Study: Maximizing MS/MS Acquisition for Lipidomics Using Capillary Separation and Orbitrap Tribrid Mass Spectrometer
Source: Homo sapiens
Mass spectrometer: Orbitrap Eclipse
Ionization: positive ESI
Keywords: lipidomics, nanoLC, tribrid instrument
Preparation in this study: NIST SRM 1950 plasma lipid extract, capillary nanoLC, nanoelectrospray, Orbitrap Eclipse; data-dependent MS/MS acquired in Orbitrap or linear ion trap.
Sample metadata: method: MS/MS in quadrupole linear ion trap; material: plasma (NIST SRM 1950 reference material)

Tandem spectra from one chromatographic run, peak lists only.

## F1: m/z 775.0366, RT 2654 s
idx|mass/charge|int
1|314.2721|49
2|315.3340|100
3|383.7900|17
4|425.8451|14
5|467.7541|12
6|482.7530|5
7|483.9921|6
8|509.9561|34
9|513.7501|20
10|541.7860|16
11|563.8370|6
12|578.0051|9
13|604.9870|11
14|714.9481|19

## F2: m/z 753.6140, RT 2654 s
idx|mass/charge|int
1|86.0790|7
2|184.1111|100
3|185.0450|30
4|186.0211|7
5|570.6030|10

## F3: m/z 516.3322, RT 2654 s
idx|mass/charge|int
1|57.0460|2
2|73.9380|4
3|88.0151|6
4|95.1340|2
5|102.0790|100
6|119.1360|28
7|127.1520|2
8|135.0251|5
9|147.0321|2
10|327.2330|12
11|355.2020|12
12|400.2390|2

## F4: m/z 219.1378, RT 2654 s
idx|mass/charge|int
1|44.9880|7
2|55.0310|7
3|82.9230|4
4|83.9461|7
5|100.0980|100
6|101.0400|7
7|111.0380|12
8|112.0390|16
9|128.9751|5
10|130.1340|4
11|154.9390|8
12|156.0600|28
13|174.1100|14
14|190.1481|4

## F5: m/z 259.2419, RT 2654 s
idx|mass/charge|int
1|56.9320|30
2|69.0010|28
3|95.0760|42
4|100.9680|28
5|105.0551|47
6|111.1170|27
7|119.1380|59
8|123.0780|28
9|129.0220|38
10|133.1070|49
11|147.0900|100
12|160.9861|28
13|175.0811|33
14|217.0581|28

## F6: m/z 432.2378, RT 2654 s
idx|mass/charge|int
1|72.9780|5
2|98.9920|4
3|102.0890|8
4|119.0690|100
5|129.0070|4
6|133.0090|6
7|135.1000|37
8|147.1580|5
9|151.1500|4
10|159.1140|6
11|166.9520|11
12|168.1891|8
13|355.2620|4
14|361.8091|5

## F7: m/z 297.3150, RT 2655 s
idx|mass/charge|int
1|56.9310|24
2|69.0140|16
3|71.0040|11
4|72.9840|21
5|81.0520|13
6|83.0600|10
7|91.0670|20
8|121.1220|10
9|225.1001|31
10|226.1210|23
11|227.0240|100
12|228.9890|10
13|280.8660|9
14|283.0461|19

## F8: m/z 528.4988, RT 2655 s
idx|mass/charge|int
1|84.9750|9
2|86.0960|4
3|102.0761|50
4|184.0611|100
5|219.0611|3
6|257.9780|6
7|359.6710|3
8|379.1130|3
9|399.3060|3
10|411.1681|4
11|445.9860|3
12|469.1710|4
13|511.2170|9
14|511.5440|12

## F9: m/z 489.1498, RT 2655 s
idx|mass/charge|int
1|72.8930|13
2|94.9390|15
3|104.9901|100
4|119.0970|33
5|123.0950|43
6|126.9770|13
7|281.9890|10
8|377.4400|14
9|393.2090|10
10|400.9521|16
11|411.1810|79
12|418.9760|55
13|446.9940|11
14|471.4710|11

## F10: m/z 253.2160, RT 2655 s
idx|mass/charge|int
1|56.9880|83
2|68.9810|32
3|80.9990|33
4|85.1051|22
5|94.9990|44
6|97.0090|38
7|99.0140|100
8|109.0691|30
9|123.0790|40
10|140.9670|59
11|179.1120|32
12|193.0250|24
13|197.0331|89
14|225.1971|23

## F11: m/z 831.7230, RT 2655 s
idx|mass/charge|int
1|135.0341|20
2|150.9960|100
3|165.0750|12
4|175.0530|10
5|177.0760|30
6|184.1300|8
7|191.1561|38
8|205.0980|38
9|219.0900|8
10|400.3531|19
11|401.4420|21
12|415.3091|67
13|571.7181|12
14|572.6440|14

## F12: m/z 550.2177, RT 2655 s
idx|mass/charge|int
1|221.2360|5
2|222.0211|6
3|223.1011|4
4|227.0281|4
5|239.1300|8
6|240.1270|9
7|240.9980|4
8|301.0041|5
9|356.7141|31
10|383.6590|7
11|384.7520|100
12|426.7690|68
13|468.8430|35
14|510.8741|18

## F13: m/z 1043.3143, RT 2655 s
idx|mass/charge|int
1|384.6600|44
2|399.8080|25
3|400.6960|23
4|426.7281|44
5|466.9140|20
6|468.8300|33
7|483.8780|23
8|510.0720|12
9|510.6910|24
10|511.0930|24
11|525.8420|49
12|552.9860|100
13|584.1350|17
14|699.2031|29

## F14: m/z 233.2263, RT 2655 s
idx|mass/charge|int
1|54.9830|21
2|57.0391|100
3|58.9970|24
4|68.9470|28
5|81.0410|29
6|95.0970|38
7|106.9960|35
8|121.0940|36
9|135.1800|28
10|148.9811|43
11|177.0700|50
12|178.0740|22
13|191.0320|41
14|215.1971|23

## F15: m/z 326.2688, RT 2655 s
idx|mass/charge|int
1|44.9840|6
2|56.9680|20
3|70.8911|10
4|85.1031|7
5|88.0480|14
6|89.0460|11
7|95.0501|8
8|101.9920|6
9|117.1491|9
10|121.0480|18
11|165.0320|16
12|183.0221|19
13|241.9710|100
14|309.1100|6

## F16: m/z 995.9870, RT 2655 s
idx|mass/charge|int
1|121.0550|28
2|233.0140|24
3|239.9820|32
4|263.1771|24
5|321.7190|36
6|337.2110|29
7|355.2530|52
8|369.2300|100
9|495.2760|24
10|525.9460|26
11|555.3090|26
12|733.5610|25
13|835.7200|37
14|892.9090|27

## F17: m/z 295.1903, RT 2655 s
idx|mass/charge|int
1|56.9470|8
2|73.0120|19
3|91.0041|20
4|221.1060|3
5|225.0690|100
6|227.0320|17
7|249.1590|3
8|277.2570|3

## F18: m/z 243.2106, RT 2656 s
idx|mass/charge|int
1|54.9600|92
2|57.0010|71
3|81.0520|58
4|102.1110|38
5|105.1040|41
6|109.1240|56
7|113.0051|44
8|121.0950|39
9|133.1131|42
10|135.0430|55
11|146.9861|100
12|173.0440|38
13|187.1680|43
14|201.1700|40

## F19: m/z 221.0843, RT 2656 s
idx|mass/charge|int
1|44.9590|5
2|57.0221|5
3|72.9331|26
4|74.9731|10
5|91.1240|29
6|93.0450|16
7|95.0460|4
8|121.0240|7
9|148.9550|100
10|163.0690|4
11|177.0720|8
12|181.0690|4
13|205.0370|4
14|209.0191|14

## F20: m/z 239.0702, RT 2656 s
idx|mass/charge|int
1|56.9841|48
2|69.0131|14
3|72.9721|41
4|85.0330|11
5|89.0410|35
6|91.0470|64
7|95.0830|18
8|105.0300|23
9|109.0921|13
10|123.1180|12
11|133.0430|17
12|136.9720|11
13|160.9070|10
14|221.1080|100

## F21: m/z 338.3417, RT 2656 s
idx|mass/charge|int
1|55.0070|36
2|56.9921|100
3|68.9911|40
4|71.0501|40
5|95.1020|29
6|97.0310|28
7|100.1110|79
8|110.9640|27
9|182.0231|51
10|209.1700|28
11|210.1901|54
12|213.1571|54
13|227.0520|51
14|323.3270|26

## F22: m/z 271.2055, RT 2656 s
idx|mass/charge|int
1|54.9210|27
2|56.9960|38
3|68.9911|28
4|81.0211|33
5|88.0510|34
6|95.0890|39
7|99.0051|23
8|109.1160|22
9|130.0030|29
10|142.0720|77
11|147.0050|27
12|171.1940|20
13|174.9401|21
14|229.0330|100

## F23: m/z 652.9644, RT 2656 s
idx|mass/charge|int
1|386.8160|11
2|387.7910|12
3|428.9760|10
4|429.7121|17
5|465.8111|11
6|471.7711|24
7|486.0691|14
8|513.6510|20
9|514.0400|43
10|528.8051|20
11|529.2421|18
12|531.9481|31
13|536.5181|12
14|555.9920|100

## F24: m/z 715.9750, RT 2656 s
idx|mass/charge|int
1|383.8350|98
2|425.7981|100
3|440.8820|47
4|467.9120|92
5|482.8820|40
6|509.6040|35
7|510.0130|84
8|513.7050|24
9|514.0881|24
10|541.7360|29
11|563.8490|23
12|577.9700|57
13|590.9661|22
14|604.9410|65

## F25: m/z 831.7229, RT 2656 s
idx|mass/charge|int
1|71.0250|4
2|83.0310|5
3|95.0900|5
4|151.0831|4
5|184.0410|14
6|225.1440|8
7|272.3070|5
8|285.0211|5
9|299.1371|57
10|523.5250|33
11|550.4340|17
12|563.4360|19
13|570.6400|100
14|829.7800|37

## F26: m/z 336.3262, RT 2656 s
idx|mass/charge|int
1|59.0261|40
2|59.9290|46
3|69.0881|64
4|81.0530|64
5|83.0270|57
6|95.0600|74
7|97.0820|66
8|109.0960|100
9|111.1320|43
10|135.0640|49
11|137.1061|64
12|149.0310|71
13|151.0000|48
14|318.2691|83

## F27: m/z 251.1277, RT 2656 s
idx|mass/charge|int
1|57.0040|12
2|58.9861|100
3|94.9341|14
4|98.9911|24
5|109.1320|3
6|120.1360|8
7|148.9370|25
8|153.0920|6
9|174.7901|3
10|177.0180|5
11|191.1320|3
12|195.0860|4
13|232.9020|6
14|233.2560|6

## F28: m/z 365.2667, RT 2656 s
idx|mass/charge|int
1|56.9740|100
2|67.0461|39
3|95.0821|53
4|97.0260|43
5|101.9421|46
6|109.1430|49
7|121.0291|44
8|123.1600|94
9|196.8580|38
10|197.2030|53
11|245.0221|40
12|277.2070|49
13|304.9091|45
14|347.0191|64

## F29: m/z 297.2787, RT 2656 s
idx|mass/charge|int
1|54.9561|20
2|56.9981|25
3|68.9680|11
4|70.9761|11
5|73.0311|25
6|81.0520|13
7|83.1000|11
8|91.0190|22
9|93.0840|8
10|225.0170|32
11|226.1850|9
12|226.9840|100
13|228.9580|14
14|283.0940|14

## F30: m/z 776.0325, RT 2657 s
idx|mass/charge|int
1|356.8600|19
2|384.8470|40
3|426.7600|46
4|441.8700|21
5|468.9290|50
6|483.9840|24
7|510.9400|100
8|514.6860|19
9|515.1140|28
10|542.9420|43
11|578.9661|44
12|591.9620|29
13|606.0020|37
14|715.9871|52

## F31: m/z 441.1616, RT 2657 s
idx|mass/charge|int
1|56.9300|5
2|96.9710|6
3|98.9891|100
4|143.0520|5
5|153.0780|5
6|159.0170|20
7|265.2881|6
8|352.1190|36
9|356.2600|7
10|357.0370|10
11|370.6790|12
12|371.1041|10
13|381.3120|12
14|398.9790|7

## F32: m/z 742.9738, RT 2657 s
idx|mass/charge|int
1|184.0990|20
2|383.8960|18
3|399.6571|19
4|411.7400|50
5|426.8120|22
6|453.8560|36
7|468.9460|20
8|495.9590|36
9|510.8181|55
10|511.3111|14
11|524.9140|20
12|537.8101|100
13|619.7401|78
14|620.1900|13

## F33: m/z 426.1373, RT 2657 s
idx|mass/charge|int
1|70.9221|2
2|85.0070|3
3|101.0071|11
4|202.2330|3
5|229.0000|29
6|270.9530|22
7|348.9271|6
8|354.2601|6
9|355.0010|2
10|355.7980|100
11|366.3070|3
12|369.4420|4
13|369.8420|4
14|408.2840|6

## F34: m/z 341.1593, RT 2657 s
idx|mass/charge|int
1|54.9261|21
2|56.9650|21
3|68.9380|5
4|70.9770|10
5|73.0581|98
6|81.1000|9
7|85.1040|5
8|91.0340|84
9|93.0470|5
10|95.0740|5
11|99.0571|100
12|109.1221|5
13|121.0810|6
14|324.9141|40

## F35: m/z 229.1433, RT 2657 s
idx|mass/charge|int
1|55.0390|12
2|57.0270|6
3|69.0600|18
4|71.0931|6
5|88.0230|9
6|95.0450|8
7|97.0650|6
8|100.0670|100
9|105.0600|6
10|108.0730|6
11|114.0130|14
12|115.0210|11
13|133.0481|8
14|150.8871|9

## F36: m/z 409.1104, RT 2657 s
idx|mass/charge|int
1|57.0651|8
2|81.0390|6
3|83.0950|7
4|100.9891|8
5|109.0810|6
6|123.0621|6
7|136.9090|6
8|164.8810|10
9|228.9910|100
10|249.0391|6
11|271.0780|78
12|352.9850|16
13|354.7751|9
14|391.3070|12

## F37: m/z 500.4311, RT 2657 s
idx|mass/charge|int
1|74.0781|100
2|102.0031|14
3|128.9581|2
4|203.1750|10
5|315.0710|2

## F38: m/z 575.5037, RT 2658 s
idx|mass/charge|int
1|66.9681|40
2|68.9591|28
3|81.0890|81
4|83.0031|46
5|93.0310|27
6|95.0150|100
7|97.0301|40
8|109.1000|56
9|121.0210|34
10|123.0700|40
11|135.0930|30
12|137.1170|21
13|239.1880|27
14|263.2050|24

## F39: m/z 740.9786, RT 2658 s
idx|mass/charge|int
1|184.0710|100
2|185.0641|32
3|409.9431|23
4|451.8070|27
5|467.4440|38
6|484.7710|16
7|493.8160|28
8|495.1601|15
9|508.9170|46
10|517.0960|13
11|523.2300|15
12|535.9280|68
13|617.9510|47
14|699.0780|18

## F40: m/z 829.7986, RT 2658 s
idx|mass/charge|int
1|95.0880|5
2|97.1220|4
3|121.0301|3
4|151.0500|5
5|184.0430|12
6|225.1800|6
7|272.2320|4
8|285.1151|6
9|297.1060|4
10|299.1511|69
11|523.5110|31
12|550.4940|23
13|563.4351|23
14|570.5920|100

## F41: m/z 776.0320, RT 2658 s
idx|mass/charge|int
1|358.9050|25
2|401.8430|25
3|428.8871|59
4|443.7900|25
5|470.7620|41
6|485.8020|30
7|512.9451|100
8|516.7211|52
9|543.9711|20
10|544.8271|42
11|580.8830|81
12|593.9340|32
13|607.9900|51
14|718.0220|50

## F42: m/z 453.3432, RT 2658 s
idx|mass/charge|int
1|80.9841|3
2|95.1030|3
3|186.9450|10
4|209.1700|8
5|210.2020|12
6|221.0710|2
7|226.0610|3
8|307.2550|2
9|336.2360|8
10|340.3031|3
11|355.7281|3
12|417.1890|3
13|435.2820|39
14|453.3481|100

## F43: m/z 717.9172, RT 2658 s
idx|mass/charge|int
1|183.9020|48
2|358.6570|41
3|386.8110|96
4|400.7201|47
5|428.7211|39
6|470.8940|76
7|485.9550|60
8|495.7740|44
9|512.9870|100
10|516.7880|45
11|523.7650|55
12|526.0740|42
13|581.0550|78
14|607.9290|73

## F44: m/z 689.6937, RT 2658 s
idx|mass/charge|int
1|71.0171|11
2|148.9050|9
3|151.0451|11
4|184.0401|100
5|243.1570|9
6|369.2950|27
7|370.2471|20
8|383.3670|19
9|399.7881|12
10|423.0861|11
11|426.7760|11
12|468.7480|12
13|552.8201|38
14|558.0041|10

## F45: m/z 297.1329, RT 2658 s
idx|mass/charge|int
1|54.9040|17
2|56.9400|19
3|68.9641|17
4|70.9950|10
5|72.9350|23
6|81.0321|14
7|91.0100|17
8|93.0151|11
9|97.0670|12
10|225.0500|30
11|226.1290|12
12|227.0480|100
13|281.0930|12
14|283.0510|16

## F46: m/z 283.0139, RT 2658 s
idx|mass/charge|int
1|54.9030|10
2|88.0760|38
3|142.0871|100

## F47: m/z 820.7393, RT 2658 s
idx|mass/charge|int
1|81.0680|7
2|95.0841|15
3|137.0660|7
4|162.9151|7
5|184.0771|100
6|521.4410|33
7|523.3810|26
8|547.4370|50
9|549.4941|48
10|549.8990|9
11|575.4110|33
12|575.8440|11
13|620.8990|9
14|637.4710|8

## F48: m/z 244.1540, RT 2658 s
idx|mass/charge|int
1|73.0271|79
2|81.0701|11
3|85.0621|10
4|95.0100|12
5|111.9810|18
6|129.9100|15
7|132.0680|11
8|141.0881|19
9|160.0650|53
10|170.0161|10
11|188.2030|10
12|216.1050|22
13|226.0280|20
14|244.1500|100

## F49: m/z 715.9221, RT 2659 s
idx|mass/charge|int
1|356.8400|32
2|384.7141|86
3|400.7730|19
4|426.7480|71
5|441.6870|28
6|468.8430|73
7|483.8690|39
8|510.9580|100
9|514.6040|29
10|514.9930|24
11|542.8430|42
12|563.9150|18
13|579.0220|55
14|606.0651|51

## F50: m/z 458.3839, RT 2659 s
idx|mass/charge|int
1|73.9090|13
2|88.0551|26
3|121.1310|11
4|127.0920|79
5|131.0391|8
6|152.9930|21
7|181.1130|32
8|185.0460|17
9|198.9110|19
10|199.2330|7
11|203.0490|25
12|217.1351|13
13|308.3460|100
14|315.3860|8

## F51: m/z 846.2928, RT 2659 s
idx|mass/charge|int
1|183.9820|30
2|221.1370|100
3|225.0570|91
4|239.0221|97
5|286.2171|33
6|295.2290|24
7|299.0800|88
8|354.7080|22
9|356.8830|43
10|369.1331|28
11|384.7881|22
12|549.3381|70
13|573.4161|25
14|575.4370|23

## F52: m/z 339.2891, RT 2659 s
idx|mass/charge|int
1|54.9680|31
2|56.9660|71
3|69.0150|89
4|81.0770|37
5|83.0680|100
6|85.0581|30
7|97.0780|83
8|98.1230|32
9|109.1050|41
10|111.1250|57
11|121.1380|36
12|283.0370|40
13|304.3150|66
14|322.3980|62

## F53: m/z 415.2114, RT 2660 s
idx|mass/charge|int
1|74.0431|5
2|88.0990|5
3|91.0440|7
4|119.0320|100
5|120.0760|52
6|129.1031|4
7|151.0531|9
8|151.9550|4
9|191.0290|4
10|202.0910|5
11|215.9850|4
12|345.3520|4
13|345.8930|12
14|398.3910|4

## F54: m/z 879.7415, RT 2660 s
idx|mass/charge|int
1|81.1031|13
2|95.0790|20
3|184.0831|76
4|577.6440|37
5|578.6431|50
6|579.6021|100
7|580.6160|70
8|597.6021|24
9|599.9921|12
10|601.8710|12
11|604.5040|13
12|605.6530|31
13|606.5500|80
14|623.5411|23

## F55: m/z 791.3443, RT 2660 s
idx|mass/charge|int
1|86.1090|4
2|142.0560|11
3|147.1821|2
4|184.0340|100
5|264.2400|6
6|314.2460|26
7|315.1680|41
8|385.2130|2
9|396.4750|2
10|521.6351|2
11|651.4471|11
12|775.3210|26
13|775.8030|4

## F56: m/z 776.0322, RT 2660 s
idx|mass/charge|int
1|428.7860|40
2|429.8871|42
3|440.6680|44
4|443.9080|50
5|470.6941|56
6|471.8940|60
7|517.7450|62
8|524.9360|38
9|545.7941|100
10|566.9821|54
11|581.8250|52
12|582.1801|40
13|594.8911|47
14|718.9301|64

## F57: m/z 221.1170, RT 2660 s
idx|mass/charge|int
1|56.9900|8
2|58.0110|5
3|73.0051|100
4|73.9420|54
5|87.0940|14
6|88.0760|8
7|90.9460|82
8|92.0650|42
9|95.0870|7
10|138.0730|9
11|166.0620|10
12|176.1400|6
13|180.1030|10
14|207.9070|7

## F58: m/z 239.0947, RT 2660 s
idx|mass/charge|int
1|44.9790|17
2|57.0390|25
3|69.0991|16
4|83.0460|17
5|91.0790|37
6|111.1530|16
7|123.0700|16
8|130.0581|20
9|141.9211|22
10|170.2041|17
11|195.0501|21
12|198.1801|30
13|212.2610|27
14|222.1300|100

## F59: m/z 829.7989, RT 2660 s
idx|mass/charge|int
1|135.0740|11
2|151.0450|100
3|165.1010|10
4|175.0670|8
5|177.0981|25
6|191.0820|31
7|205.0510|33
8|219.1581|7
9|299.1511|5
10|400.3510|9
11|401.3960|12
12|415.4190|59
13|431.4101|5
14|565.4830|5

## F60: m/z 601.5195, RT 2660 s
idx|mass/charge|int
1|67.0501|14
2|68.9961|11
3|81.0421|21
4|83.0841|10
5|93.0490|6
6|95.0960|18
7|109.0971|12
8|121.0980|13
9|123.1560|11
10|135.1291|7
11|149.0681|6
12|263.2070|8
13|265.2720|12
14|601.5120|100

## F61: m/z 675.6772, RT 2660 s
idx|mass/charge|int
1|135.1631|8
2|147.0370|11
3|161.1100|10
4|175.1300|5
5|184.0720|5
6|189.1210|4
7|243.1990|6
8|369.3520|100
9|383.7591|8
10|425.7960|9
11|467.9240|9
12|509.8870|8
13|524.8521|5
14|552.0120|12

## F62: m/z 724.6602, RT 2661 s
idx|mass/charge|int
1|73.9930|100
2|88.1141|10
3|95.0990|7
4|109.0491|7
5|121.0470|7
6|123.0600|6
7|184.1151|10
8|285.0131|7
9|361.1090|9
10|364.3290|12
11|544.4880|6
12|586.3130|5
13|617.9821|8
14|665.3430|8

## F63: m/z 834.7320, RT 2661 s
idx|mass/charge|int
1|124.9941|3
2|151.1021|6
3|151.9801|9
4|184.1160|100
5|191.1120|3
6|205.1040|3
7|206.1960|3
8|416.3530|3
9|525.9860|3
10|552.7271|3
11|561.3950|3
12|563.4670|4
13|651.5320|11
14|775.5161|2

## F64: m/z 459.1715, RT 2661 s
idx|mass/charge|int
1|72.9680|30
2|148.9750|92
3|150.0140|42
4|159.0611|68
5|166.9690|80
6|221.0341|56
7|222.0500|58
8|225.0890|97
9|226.0370|82
10|239.0290|70
11|240.1660|76
12|298.9710|62
13|300.0760|100
14|383.2241|72

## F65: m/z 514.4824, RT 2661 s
idx|mass/charge|int
1|88.1171|100
2|100.0910|3
3|202.0311|2
4|356.7020|16
5|357.7000|3
6|384.7080|17
7|385.1290|4
8|399.3050|3
9|399.9030|4
10|412.8920|2
11|426.8030|6
12|430.8900|3
13|479.4281|2

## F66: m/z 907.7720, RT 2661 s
idx|mass/charge|int
1|74.0251|24
2|184.1381|15
3|575.4190|11
4|600.5370|10
5|601.4930|13
6|603.5781|81
7|604.2350|11
8|607.5560|15
9|613.2701|9
10|623.5350|18
11|625.6370|100
12|651.7531|15
13|693.3890|12
14|694.3580|13

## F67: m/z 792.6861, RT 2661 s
idx|mass/charge|int
1|86.0650|4
2|97.0961|3
3|142.0131|24
4|183.9841|100
5|264.2820|5
6|314.1281|5
7|315.2170|16
8|495.3300|4
9|521.3760|9
10|651.4810|4
11|739.6551|3
12|774.8240|7
13|775.2740|5
14|775.6530|3

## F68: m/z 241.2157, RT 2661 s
idx|mass/charge|int
1|54.9131|66
2|56.9720|93
3|68.9890|100
4|82.9520|46
5|95.1201|31
6|96.9741|74
7|105.0350|67
8|106.9671|29
9|109.0770|43
10|121.0471|29
11|157.0530|50
12|185.0170|45
13|213.2510|32
14|223.0330|96

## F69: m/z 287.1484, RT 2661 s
idx|mass/charge|int
1|56.9490|36
2|69.0260|89
3|81.0880|68
4|99.0140|100
5|105.1281|38
6|109.0291|63
7|111.0201|67
8|119.0650|37
9|133.0401|37
10|135.1140|61
11|147.0311|65
12|161.0690|73
13|175.0280|52
14|268.9631|38

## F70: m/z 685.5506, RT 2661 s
idx|mass/charge|int
1|70.9980|6
2|202.1800|6
3|224.8880|8
4|239.0900|6
5|272.2270|6
6|354.9780|7
7|356.0031|12
8|358.9720|10
9|359.2820|7
10|384.1810|6
11|429.2730|7
12|429.9370|8
13|570.5670|100
14|571.2321|7

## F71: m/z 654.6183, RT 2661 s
idx|mass/charge|int
1|95.0930|19
2|147.0790|16
3|369.3980|100
4|428.8310|28
5|443.8030|23
6|470.9300|50
7|486.2631|17
8|512.7651|26
9|513.1251|50
10|527.8531|19
11|528.2050|17
12|555.0110|72
13|581.2770|28
14|586.9790|28

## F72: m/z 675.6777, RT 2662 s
idx|mass/charge|int
1|369.3661|23
2|370.4300|64
3|371.4370|40
4|384.8550|25
5|385.7310|67
6|400.8160|24
7|426.8340|20
8|427.8820|62
9|469.8290|59
10|484.8011|30
11|511.9150|75
12|526.8441|41
13|554.0670|100
14|585.8950|15

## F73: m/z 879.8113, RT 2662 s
idx|mass/charge|int
1|81.0100|9
2|95.0700|16
3|109.1380|9
4|184.1031|20
5|266.2780|10
6|577.5040|16
7|578.6000|42
8|579.5500|65
9|580.5781|57
10|604.4991|13
11|605.5840|33
12|605.9871|11
13|606.5790|29
14|879.8171|100

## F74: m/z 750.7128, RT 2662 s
idx|mass/charge|int
1|68.9471|6
2|83.0160|8
3|88.1020|67
4|100.0561|31
5|102.1140|100
6|201.2101|9
7|249.0571|6
8|361.2511|24
9|390.2560|9
10|538.9900|7
11|551.3750|7
12|626.5130|23
13|697.7361|10
14|714.7900|6

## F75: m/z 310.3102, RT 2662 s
idx|mass/charge|int
1|56.9600|64
2|58.9040|100
3|59.9650|21
4|69.0860|38
5|71.0810|28
6|82.9740|41
7|95.0570|31
8|97.0700|48
9|107.1270|21
10|123.0090|33
11|149.0620|25
12|163.0731|30
13|265.1820|64
14|275.2830|21

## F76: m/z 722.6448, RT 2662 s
idx|mass/charge|int
1|74.0181|100
2|88.1170|4
3|102.0180|4
4|147.0161|6
5|184.1080|8
6|538.1541|7
7|551.3040|6
8|576.4771|3
9|598.5060|20
10|599.0050|4
11|620.4250|4
12|664.0090|5
13|669.5671|6
14|704.7090|9

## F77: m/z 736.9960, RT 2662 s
idx|mass/charge|int
1|88.1030|39
2|357.1011|16
3|387.4041|18
4|399.7601|23
5|400.9810|25
6|468.9210|48
7|510.7910|87
8|525.7390|35
9|552.9711|100
10|616.9450|27
11|619.8721|72
12|658.4620|16
13|658.9260|49
14|718.7830|25

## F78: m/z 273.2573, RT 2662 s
idx|mass/charge|int
1|95.0921|75
2|105.1010|57
3|109.0630|53
4|119.1320|51
5|123.1640|51
6|133.0570|93
7|135.0401|67
8|147.0680|93
9|161.0860|100
10|163.1170|49
11|175.0370|54
12|217.0970|51
13|231.0810|70
14|255.0601|53

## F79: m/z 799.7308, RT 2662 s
idx|mass/charge|int
1|86.0811|2
2|87.9670|4
3|141.9740|35
4|184.0860|100
5|185.0520|2
6|264.2500|2
7|311.0201|3
8|539.8210|2

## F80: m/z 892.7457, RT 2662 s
idx|mass/charge|int
1|95.0520|26
2|339.1120|100
3|354.9760|20
4|577.5051|71
5|590.5380|29
6|591.4850|49
7|591.8790|20
8|592.5551|62
9|593.5161|93
10|593.9800|27
11|604.5860|60
12|605.5490|61
13|618.6201|26
14|619.5171|43

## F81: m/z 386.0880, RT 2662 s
idx|mass/charge|int
1|72.9971|11
2|74.1050|9
3|91.0300|13
4|148.9731|17
5|150.0150|9
6|167.0281|12
7|221.1410|16
8|222.1600|17
9|225.0201|46
10|226.0511|50
11|239.0630|17
12|240.1100|23
13|300.0470|16
14|357.7640|100

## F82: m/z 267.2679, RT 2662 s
idx|mass/charge|int
1|57.0070|100
2|69.0020|19
3|81.0260|18
4|95.0891|30
5|97.0590|22
6|98.9740|23
7|109.1360|23
8|119.0050|13
9|123.1380|18
10|137.0631|14
11|149.0650|16
12|165.0930|19
13|169.0140|17
14|179.1830|14

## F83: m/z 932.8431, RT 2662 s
idx|mass/charge|int
1|85.0600|12
2|100.0820|36
3|102.1160|100
4|123.1020|12
5|166.1800|11
6|510.9210|10
7|538.9910|9
8|563.1000|15
9|577.3921|10
10|607.6830|13
11|625.4550|11
12|631.6680|12
13|632.4150|14
14|795.7330|12

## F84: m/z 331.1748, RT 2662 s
idx|mass/charge|int
1|54.9430|10
2|57.0081|17
3|70.9770|9
4|81.0730|10
5|95.0690|13
6|98.9190|100
7|107.9250|9
8|121.1231|7
9|148.9910|12
10|176.9590|10
11|228.9890|7
12|270.8331|10
13|289.0681|9
14|313.1850|9

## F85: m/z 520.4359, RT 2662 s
idx|mass/charge|int
1|74.0020|5
2|85.0590|9
3|86.0371|6
4|88.0791|6
5|101.9941|54
6|104.0830|45
7|158.9640|7
8|159.9070|5
9|160.9201|4
10|184.0401|100
11|264.3060|10
12|383.0781|4
13|443.2440|4
14|502.3140|15

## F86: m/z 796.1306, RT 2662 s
idx|mass/charge|int
1|94.9790|8
2|122.9991|14
3|184.0450|100
4|185.0030|10
5|368.0291|7
6|428.7990|7
7|482.9480|14
8|510.0070|17
9|510.3680|9
10|510.7400|10
11|524.8400|8
12|525.7131|10
13|536.9470|7
14|553.1080|19

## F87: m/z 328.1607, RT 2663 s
idx|mass/charge|int
1|56.9820|9
2|73.0380|8
3|82.9220|6
4|85.0990|4
5|90.9361|10
6|95.0641|5
7|98.9280|22
8|105.0731|4
9|221.0480|80
10|225.0090|35
11|226.8720|5
12|234.1630|4
13|239.0580|100
14|310.1371|6

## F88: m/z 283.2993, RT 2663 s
idx|mass/charge|int
1|54.9930|12
2|142.1521|100

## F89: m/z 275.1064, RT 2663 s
idx|mass/charge|int
1|56.9211|19
2|70.9210|10
3|81.0510|10
4|95.1341|20
5|104.9650|100
6|107.1170|14
7|108.8990|9
8|111.0660|9
9|123.1520|29
10|149.0840|21
11|165.0220|13
12|173.1311|12
13|197.0340|60
14|257.2510|22

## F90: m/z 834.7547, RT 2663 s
idx|mass/charge|int
1|86.0080|5
2|146.9000|3
3|151.1911|3
4|184.0750|100
5|510.8710|4
6|535.5931|5
7|537.5850|2
8|552.9081|2
9|563.5990|2
10|629.5161|2
11|651.6440|13
12|775.6460|5

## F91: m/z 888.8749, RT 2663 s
idx|mass/charge|int
1|137.1620|4
2|264.2761|100
3|265.3040|4
4|575.6670|4
5|577.6141|6
6|586.4351|3
7|589.5240|16
8|590.0630|4
9|591.6440|15
10|601.5230|8
11|603.5731|10
12|614.7191|18
13|615.0471|3
14|870.7980|7
